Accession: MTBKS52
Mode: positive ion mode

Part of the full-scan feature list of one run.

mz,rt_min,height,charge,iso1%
111.022,2.85,2.5e1,-,-
233.155,2.86,4.3e1,-,-
114.975,2.87,1.1e1,-,-
111.985,2.88,9.8e0,-,-
117.940,2.89,1.0e1,-,-
186.961,2.90,2.8e1,-,-
231.177,2.90,2.3e1,-,-
335.115,2.93,2.3e1,-,-
342.215,2.94,5.2e1,-,-
135.106,2.95,2.2e1,-,-
130.973,2.96,4.3e1,-,-
158.006,2.99,3.0e1,-,-
115.968,2.99,1.2e1,-,-
436.103,3.01,1.6e1,-,-
139.028,3.01,1.4e1,-,-
130.013,3.01,1.1e1,-,-
112.019,3.01,1.0e1,-,-
186.963,3.03,3.3e1,-,-
298.100,3.05,2.6e1,-,-
110.021,3.05,1.4e1,-,-
130.970,3.06,4.7e1,-,-
147.051,3.09,1.8e1,-,-
112.965,3.10,1.5e1,-,-
229.162,3.12,4.1e1,-,-
177.061,3.13,1.1e1,-,-
158.009,3.17,2.6e1,-,-
146.065,3.19,4.2e1,-,-
128.954,3.20,4.2e1,-,-
192.071,3.20,2.6e1,-,-
130.065,3.20,1.3e1,-,-
112.959,3.20,1.1e1,-,-
117.941,3.20,9.1e0,-,-
209.098,3.21,2.5e1,-,-
140.047,3.22,2.2e1,-,-
114.975,3.22,1.1e1,-,-
249.082,3.23,4.8e1,-,-
442.022,3.24,1.0e1,-,-
302.125,3.26,3.6e1,-,-
102.016,3.26,1.1e1,-,-
388.065,3.28,1.4e1,-,-
743.202,3.29,9.7e0,-,-
145.935,3.31,1.1e1,-,-
186.964,3.32,2.5e1,-,-
374.240,3.32,1.2e1,-,-
141.961,3.33,2.9e1,-,-
141.965,3.34,3.1e1,-,-
169.058,3.34,1.6e1,-,-
227.172,3.35,5.1e1,-,-
265.161,3.35,3.4e1,-,-
130.973,3.35,3.3e1,-,-
605.203,3.35,2.0e1,-,-
209.162,3.36,5.4e1,-,-
596.326,3.36,3.1e1,-,-
650.046,3.37,1.8e1,1,67
195.069,3.37,3.3e1,-,-
190.056,3.37,2.8e1,-,-
441.017,3.37,1.9e1,-,-
486.014,3.37,1.2e1,-,-
114.970,3.37,1.0e1,-,-
524.732,3.38,2.2e1,-,-
186.959,3.38,2.2e1,-,-
529.997,3.38,1.0e1,-,-
464.177,3.39,2.4e1,-,-
158.006,3.41,3.4e1,-,-
145.089,3.41,1.2e1,-,-
169.980,3.42,1.2e1,-,-
111.988,3.43,1.7e1,-,-
102.015,3.43,1.5e1,-,-
159.964,3.43,1.1e1,-,-
141.963,3.45,3.0e1,-,-
143.967,3.45,1.0e1,-,-
610.205,3.46,1.3e1,-,-
130.012,3.47,1.4e1,-,-
297.068,3.48,2.8e1,-,-
130.970,3.49,4.9e1,-,-
583.173,3.51,1.8e1,-,-
102.019,3.51,1.3e1,-,-
102.012,3.52,1.6e1,-,-
159.969,3.52,1.1e1,-,-
112.957,3.52,1.0e1,-,-
441.018,3.55,2.5e1,-,-
233.988,3.55,1.0e1,-,-
386.091,3.56,3.5e1,-,-
440.007,3.56,3.3e1,-,-
436.170,3.56,1.3e1,-,-
145.934,3.57,1.5e1,-,-
112.019,3.59,1.2e1,-,-
115.967,3.59,1.1e1,-,-
597.163,3.59,2.4e1,-,-
110.019,3.59,1.5e1,-,-
634.072,3.60,3.2e1,-,-
141.963,3.60,2.7e1,-,-
436.185,3.60,1.7e1,-,-
681.084,3.60,1.5e1,-,-
130.012,3.60,1.4e1,-,-
614.151,3.61,2.5e1,-,-
635.077,3.61,2.5e1,-,-
608.615,3.61,2.2e1,-,-
579.137,3.62,3.9e1,-,-
338.545,3.62,1.4e1,-,-
